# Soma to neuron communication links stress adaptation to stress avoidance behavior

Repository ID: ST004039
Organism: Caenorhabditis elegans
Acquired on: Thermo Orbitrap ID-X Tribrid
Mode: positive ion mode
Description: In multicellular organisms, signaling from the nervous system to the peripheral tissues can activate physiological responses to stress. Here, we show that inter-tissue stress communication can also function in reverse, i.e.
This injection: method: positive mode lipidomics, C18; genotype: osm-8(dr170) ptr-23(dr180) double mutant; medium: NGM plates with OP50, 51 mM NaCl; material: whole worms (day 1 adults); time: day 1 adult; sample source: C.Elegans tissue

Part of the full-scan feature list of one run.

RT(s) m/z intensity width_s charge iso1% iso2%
255 778.5023 2.1e5 12 1 46 -
255 815.5624 2.0e5 21 - - -
255 395.3515 1.9e5 17 - - -
255 347.2262 1.8e5 18 - - -
255 844.5690 1.7e5 17 1 56 -
256 521.6571 9.1e5 6 3 80 -
256 606.3762 4.5e5 8 1 28 -
256 702.4704 3.7e5 11 1 43 -
256 642.5149 3.4e5 6 - - -
256 758.4969 2.8e5 12 1 48 -
256 804.5383 2.4e5 26 1 58 -
256 776.5437 2.3e5 20 - - -
256 391.4947 2.2e5 8 - - -
256 391.7456 2.0e5 8 - - -
256 880.5685 1.8e5 55 - - -
256 721.1149 1.7e5 9 - - -
256 468.4410 1.5e5 76 - - -
256 802.5227 1.5e5 56 - - -
258 480.3447 1.3e6 6 - - -
258 841.5419 3.4e5 24 - - -
258 331.2056 3.1e5 6 - - -
258 1080.1658 2.5e5 17 2 136 -
258 938.5759 2.4e5 9 2 113 -
258 808.5317 1.7e5 8 3 113 -
258 890.5162 1.6e5 20 1 78 -
258 1115.2332 1.4e5 20 - - -
259 834.5277 1.1e6 24 1 52 -
259 830.5539 7.8e5 20 1 51 -
259 796.5120 7.1e5 23 1 52 -
259 995.5925 3.7e5 9 2 91 -
259 792.5383 3.4e5 12 1 57 -
259 842.5541 3.2e5 50 1 55 -
259 718.4652 2.4e5 12 - - -
259 1127.7212 2.4e5 6 2 124 -
259 364.3424 2.4e5 6 - - -
259 564.3636 2.4e5 6 - - -
259 1030.1575 2.3e5 18 2 113 -
259 690.4703 2.1e5 14 - - -
259 664.0640 1.5e5 17 3 123 -
259 622.3709 1.5e5 18 - - -
259 498.4516 1.4e5 52 - - -
259 687.7761 1.4e5 14 - - -
261 816.5173 5.3e5 11 1 55 -
261 598.4890 3.8e5 6 - - -
261 608.3921 3.5e5 8 - - -
261 398.3991 3.3e5 8 - - -
261 688.4552 2.9e5 8 1 39 -
261 752.1494 2.9e5 6 3 185 -
261 602.3808 1.5e5 6 - - -
262 840.5383 5.9e5 24 - - -
262 431.3841 2.5e5 32 - - -
262 421.2922 2.2e5 6 - - -
262 746.4941 1.5e5 18 - - -
264 399.3104 1.1e6 8 1 28 -
264 554.4626 5.3e5 8 - - -
264 444.3684 5.1e5 8 - - -
264 945.5844 3.1e5 9 2 79 -
264 510.3916 2.4e5 6 - - -
264 858.5831 2.3e5 18 - - -
264 287.1853 1.7e5 8 - - -
264 687.1075 1.4e5 14 - - -
266 874.5798 4.8e5 17 1 60 -
266 538.3867 2.7e5 8 - - -
266 632.3916 1.7e5 14 - - -
267 822.5282 5.6e5 27 1 47 -
267 804.5174 2.1e5 23 - - -
269 766.5015 6.9e5 11 1 52 -
269 884.5643 5.1e5 56 1 57 -
269 488.3110 3.5e5 6 - - -
269 787.5314 1.8e5 56 - - -
270 510.4363 5.8e5 8 - - -
270 646.4071 4.1e5 8 1 34 -
270 772.5121 3.1e5 41 1 49 -
272 856.5681 5.5e5 35 1 53 -
273 860.5430 1.4e6 23 1 61 -
273 740.4860 6.3e5 8 1 55 -
273 784.5120 5.1e5 12 1 49 -
273 792.5183 2.3e5 17 1 65 -
273 882.5250 1.7e5 17 1 42 -
273 834.5490 1.4e5 27 - - -
275 496.3396 8.1e5 6 - - -
275 466.4100 5.0e5 8 - - -
275 490.3267 3.4e5 6 - - -
275 444.3683 3.4e5 8 - - -
275 340.3572 2.4e5 6 - - -
275 754.5016 2.1e5 15 1 47 -
275 421.2922 1.9e5 6 - - -
276 382.3678 1.6e6 6 - - -
276 842.5321 1.2e6 30 1 56 -
276 818.5541 1.2e6 14 1 48 -
276 399.3103 1.0e6 8 1 23 -
276 672.4324 9.6e5 8 3 130 -
276 728.8142 6.4e5 12 3 120 -
276 1092.7180 5.9e5 20 2 148 -
276 810.5277 5.6e5 32 1 52 -
276 676.9332 4.7e5 8 1 38 -
276 547.1133 4.7e5 11 - - -
276 404.2641 4.7e5 158 - - -
276 1352.8590 3.5e5 8 - - -
276 504.5759 3.4e5 9 2 86 -
276 546.8626 3.1e5 17 2 109 -
276 504.8267 3.0e5 11 - - -
276 678.4336 1.9e5 6 - - -
276 1354.8595 1.8e5 6 - - -
278 854.5538 9.9e5 50 - - -
278 742.5024 3.3e5 18 1 40 -
278 564.4021 2.1e5 6 - - -
278 611.6319 1.6e5 12 - - -
278 815.5060 1.6e5 14 - - -
279 474.3135 8.1e5 6 1 34 -
279 519.3710 5.5e5 6 - - -
279 815.1732 2.2e5 21 - - -
279 532.3660 1.8e5 8 - - -
279 1222.2562 1.8e5 20 - - -
281 902.3940 1.2e6 6 1 54 -
281 812.5435 1.0e6 27 1 53 -
281 885.3665 3.3e5 6 - - -
281 930.4253 2.9e5 8 - - -
281 628.1945 2.7e5 8 1 50 -
281 760.5123 2.5e5 20 1 46 -
282 802.5592 7.1e5 23 1 45 -
282 422.3839 3.3e5 8 - - -
282 886.5794 2.3e5 46 - - -
282 456.4044 2.0e5 11 - - -
284 774.5278 4.6e5 38 1 55 -
284 395.3882 2.6e5 50 - - -
284 768.5172 2.3e5 59 1 51 -
284 635.4099 1.6e5 8 - - -
285 786.5281 3.6e5 53 - - -
285 814.8386 1.6e5 14 - - -
287 818.5326 1.3e6 14 1 58 -
287 457.2865 3.9e5 6 - - -
287 846.8762 2.2e5 9 3 86 -
287 462.5400 2.1e5 12 - - -
287 1019.6368 1.7e5 9 - - -
287 1221.7553 1.6e5 18 - - -
288 616.0497 1.0e6 6 3 99 -
288 780.5170 9.5e5 9 1 49 -
288 462.2892 2.8e5 9 2 52 -
288 758.4565 1.6e5 17 3 125 -
290 798.5278 1.5e6 12 1 49 -
290 676.9332 6.6e5 8 2 79 -
290 840.5161 4.8e5 14 1 53 -
290 1352.8596 3.5e5 8 1 103 -
290 817.5784 3.3e5 24 - - -
290 1416.8984 2.4e5 8 - - -
290 1137.1815 2.1e5 11 2 135 -
290 781.8346 1.5e5 18 3 113 -
291 708.9529 6.0e5 5 2 78 -
291 392.2278 4.6e5 330 - - -
291 820.5118 3.5e5 11 1 55 -
291 329.1569 3.0e5 18 - - -
291 357.1519 2.4e5 8 - - -
291 383.1676 2.4e5 14 - - -
291 455.2251 2.1e5 12 - - -
291 323.1464 2.0e5 18 - - -
291 415.1937 2.0e5 8 - - -
291 353.1571 1.9e5 12 - - -
291 864.5140 1.9e5 6 - - -
291 443.2250 1.9e5 15 - - -
291 499.2514 1.8e5 14 - - -
291 369.1884 1.8e5 17 - - -
291 352.1965 1.7e5 166 - - -
291 844.5702 1.7e5 24 - - -
291 848.5642 1.7e5 15 - - -
291 439.2300 1.7e5 18 - - -
291 364.1966 1.7e5 84 - - -
291 411.1988 1.6e5 11 - - -
291 337.1622 1.5e5 14 - - -
291 759.4999 1.4e5 8 - - -
291 890.5442 1.4e5 12 - - -
293 832.5697 1.2e6 15 1 50 17
293 1183.7129 1.0e6 8 1 59 51
293 592.3598 8.2e5 8 2 75 -
293 762.5279 3.4e5 14 1 47 -
293 385.1833 3.3e5 14 - - -
293 341.1569 3.2e5 11 - - -
293 339.1413 3.0e5 14 - - -
293 397.1833 2.9e5 12 - - -
293 295.1151 2.8e5 14 - - -
293 441.2093 2.5e5 12 - - -
293 381.1883 2.5e5 11 - - -
293 399.1989 2.1e5 14 - - -
293 297.1306 1.9e5 9 - - -
293 367.1726 1.9e5 17 - - -
293 806.5540 1.9e5 12 - - -
293 454.2646 1.8e5 123 - - -
293 327.1413 1.8e5 26 - - -
293 283.1150 1.7e5 20 - - -
293 425.2144 1.7e5 17 - - -
293 430.2434 1.7e5 115 - - -
293 394.2434 1.7e5 169 - - -
293 396.2227 1.6e5 32 - - -
293 427.2300 1.6e5 26 - - -
293 271.1149 1.5e5 50 - - -
293 343.1733 1.4e5 38 - - -
293 267.1199 1.4e5 15 - - -
293 419.1888 1.4e5 8 - - -
294 521.2907 1.1e6 8 1 26 67
294 411.2894 3.2e5 6 - - -
294 455.3343 2.8e5 6 - - -
294 860.5650 2.7e5 23 1 45 -
294 485.3139 2.2e5 6 - - -
294 1087.1739 2.0e5 12 1 75 -
294 888.5958 1.5e5 20 1 59 -
294 325.1622 1.5e5 27 - - -
294 444.2954 1.4e5 160 - - -
296 379.3182 1.1e6 8 - - -
296 402.3941 8.1e5 6 1 19 -
296 279.3046 7.8e5 6 - - -
296 357.3363 6.1e5 8 - - -
296 413.3050 4.6e5 8 - - -
296 297.3151 4.2e5 6 - - -
296 339.3257 4.1e5 6 - - -
296 552.4024 2.4e5 6 - - -
296 1172.2487 1.9e5 15 2 77 -
297 862.5589 1.2e6 26 1 54 -
297 295.2995 6.5e5 6 - - -
297 355.3207 3.1e5 6 - - -
297 400.3785 2.2e5 6 - - -
297 766.5013 2.2e5 12 - - -
297 887.5822 1.7e5 36 - - -
297 744.5175 1.5e5 50 - - -
299 844.5485 6.4e5 46 - - -
299 284.2948 6.2e5 8 - - -
299 360.2321 5.1e5 6 - - -
299 1087.6758 2.3e5 14 - - -
300 816.5744 7.4e5 26 - - -
300 366.3730 2.3e5 6 - - -
300 756.5174 2.2e5 32 1 59 -
302 480.3448 4.8e5 8 - - -
302 412.4149 3.4e5 8 - - -
302 304.2118 1.6e5 176 - - -
302 803.5064 1.5e5 17 - - -
304 800.5437 1.0e6 49 1 52 -
304 790.5230 2.7e5 14 1 47 -
304 458.3265 2.7e5 6 - - -
304 770.5330 2.4e5 35 1 51 -
304 529.3446 1.9e5 6 - - -
305 788.5437 5.2e5 29 1 53 -
307 510.3553 1.4e6 8 1 26 -
307 870.5846 1.6e5 55 - - -
308 432.3318 4.3e5 59 - - -
308 482.3605 3.5e5 6 - - -
308 858.5847 1.7e5 18 1 52 -
308 820.5703 1.5e5 24 - - -
310 806.5337 9.2e5 9 1 52 -
310 776.5437 8.1e5 15 1 51 -
310 845.5521 3.5e5 50 - - -
310 617.9080 2.5e5 20 2 57 -
310 846.5246 1.6e5 9 - - -
311 716.4008 9.5e5 9 1 51 14
311 744.4322 9.3e5 9 1 49 17
311 823.2071 4.0e5 14 3 172 -
311 757.4273 3.9e5 9 1 41 -
311 1234.3074 2.5e5 14 2 159 -
311 721.3562 2.0e5 9 1 45 -
311 909.5663 1.6e5 20 - - -
313 1149.7340 7.0e5 8 2 129 -
313 766.8248 6.5e5 9 3 123 -
313 575.3704 4.1e5 8 2 83 -
313 868.5695 3.0e5 33 1 62 -
313 617.6572 2.3e5 12 2 88 -
314 355.2843 8.6e5 8 1 20 -
314 861.5462 4.8e5 9 - - -
314 512.3945 4.1e5 8 - - -
314 575.6214 3.9e5 8 2 41 -
314 400.3421 3.7e5 9 - - -
314 377.2662 2.8e5 6 - - -
314 768.1625 1.5e5 8 - - -
317 796.5487 5.4e5 43 - - -
317 864.5740 3.5e5 47 1 50 -
317 784.5127 3.5e5 12 - - -
317 772.4909 3.0e5 8 1 44 -
317 758.5328 3.0e5 12 - - -
317 372.2380 1.5e5 163 - - -
317 332.2431 1.5e5 161 - - -
319 540.4986 1.2e6 6 1 40 -
319 416.3734 6.5e5 9 1 33 -
319 368.4251 3.9e5 12 1 25 -
319 748.4909 2.4e5 9 - - -
320 412.3785 8.6e5 6 1 23 -
320 778.5230 2.0e5 15 - - -
322 819.0245 3.2e5 9 2 75 -
322 359.3157 2.6e5 6 - - -
322 330.2275 1.9e5 161 - - -
323 766.5020 1.8e5 8 - - -
325 782.5329 4.7e5 17 1 50 -
325 575.6214 3.6e5 8 - - -
325 767.8280 3.1e5 6 - - -
326 478.3890 1.2e6 38 1 32 -
326 710.4430 5.8e5 9 3 106 -
326 794.5331 4.1e5 15 1 58 -
326 449.3374 3.3e5 20 1 30 -
326 492.4047 3.1e5 26 1 29 -
326 464.3733 2.9e5 18 1 34 -
326 803.5426 2.6e5 12 1 62 -
326 450.3576 2.0e5 32 - - -
326 429.2400 1.9e5 15 - - -
326 261.1485 1.9e5 36 - - -
326 533.3341 1.7e5 6 - - -
326 746.4968 1.7e5 8 - - -
328 1065.1602 9.5e5 8 2 125 -
328 379.2818 6.5e5 9 - - -
328 402.3577 4.8e5 9 1 26 -
328 588.4470 4.5e5 9 1 46 -
328 830.5904 2.5e5 9 - - -
328 533.0840 2.3e5 6 - - -
328 856.5336 2.0e5 6 - - -
328 593.4023 1.8e5 8 - - -
329 798.5066 1.4e6 9 1 50 15
331 392.2644 3.1e5 147 - - -
331 846.5857 3.1e5 18 1 51 -
331 773.5160 1.5e5 6 - - -
331 566.4177 1.5e5 6 - - -
332 786.5070 4.1e5 9 1 52 -
332 756.5029 2.3e5 8 - - -
334 774.5277 2.9e5 11 1 43 -
334 432.2954 2.7e5 144 1 22 -
335 854.5539 2.6e5 18 - - -
337 393.2976 1.2e6 8 1 24 -
337 259.1903 6.8e5 9 - - -
337 786.5643 4.5e5 11 1 49 -
337 388.3421 3.1e5 9 - - -
337 458.4203 2.9e5 9 - - -
337 642.4645 2.8e5 8 1 56 -
337 912.5592 2.4e5 6 - - -
337 414.3578 1.7e5 14 - - -
338 798.5281 7.8e5 12 1 47 -
338 837.5463 4.9e5 11 - - -
338 818.5242 4.4e5 9 2 95 -
338 702.2135 2.2e5 9 1 63 -
338 370.3315 2.2e5 8 - - -
340 346.2224 5.6e5 169 - - -
340 770.4970 2.5e5 6 - - -
340 850.5409 2.3e5 8 2 99 -
342 733.9493 5.1e5 9 2 87 -
342 736.4911 2.2e5 9 - - -
342 490.3009 1.9e5 111 - - -
342 847.5677 1.8e5 47 - - -
342 319.1945 1.5e5 154 - - -
343 1466.8910 2.1e5 11 1 89 85
343 752.4859 2.0e5 9 - - -
343 460.4148 1.6e5 8 - - -
345 784.5486 8.9e5 11 1 52 -
345 524.3709 6.7e5 8 1 29 -
345 796.5121 3.8e5 9 1 56 -
345 464.2852 3.3e5 157 - - -
345 434.2747 2.7e5 138 - - -
345 404.2278 2.4e5 260 - - -
345 415.3567 1.9e5 8 - - -
345 796.4886 1.8e5 12 - - -
345 825.5829 1.6e5 11 - - -
346 780.5173 4.8e5 9 1 54 -
346 334.2224 3.9e5 163 - - -
346 797.5521 3.1e5 41 - - -
346 778.5015 3.0e5 9 1 44 -
346 348.2380 2.9e5 166 - - -
346 344.2431 1.8e5 158 - - -
348 840.5749 1.2e6 12 1 52 -
348 338.3417 3.9e5 11 1 28 -
348 818.5332 3.1e5 8 1 66 -
348 584.4521 2.1e5 6 - - -
349 826.5595 7.4e5 18 1 53 -
349 448.2904 4.0e5 158 - - -
349 679.5618 3.6e5 6 - - -
349 536.4097 2.5e5 6 - - -
351 473.3178 1.0e6 9 1 36 -
351 518.3761 7.2e5 6 1 36 -
351 808.5485 6.2e5 12 1 51 -
351 560.4229 5.2e5 9 1 39 -
351 760.5120 2.9e5 8 1 44 81
351 531.3712 2.6e5 8 - - -
351 422.2747 2.3e5 141 - - -
351 574.4389 1.9e5 8 - - -
351 490.3455 1.7e5 6 - - -
351 886.5803 1.4e5 17 - - -
352 846.5640 3.0e5 43 - - -
352 870.5487 3.0e5 9 1 60 -
352 824.5220 2.7e5 9 1 60 -
352 466.3009 1.8e5 158 - - -
354 804.5744 5.0e5 20 1 57 16
354 724.4910 4.8e5 9 1 43 -
354 408.2591 4.7e5 154 1 19 -
354 790.5591 4.4e5 12 1 46 -
354 478.3009 2.4e5 138 - - -
354 406.2798 1.9e5 161 - - -
354 446.3111 1.8e5 146 - - -
354 402.2849 1.8e5 161 - - -
355 688.9534 2.5e5 9 - - -
355 688.7026 2.1e5 9 - - -
355 430.4253 2.0e5 6 - - -
355 917.6000 1.7e5 29 3 198 -
355 484.4359 1.6e5 11 - - -
355 688.4515 1.4e5 11 - - -
357 861.5516 5.1e5 11 3 82 -
357 1291.3238 2.8e5 8 1 104 -
357 646.1651 2.2e5 8 2 93 -
357 551.3645 1.4e5 11 - - -
358 862.5580 4.6e5 12 1 46 -
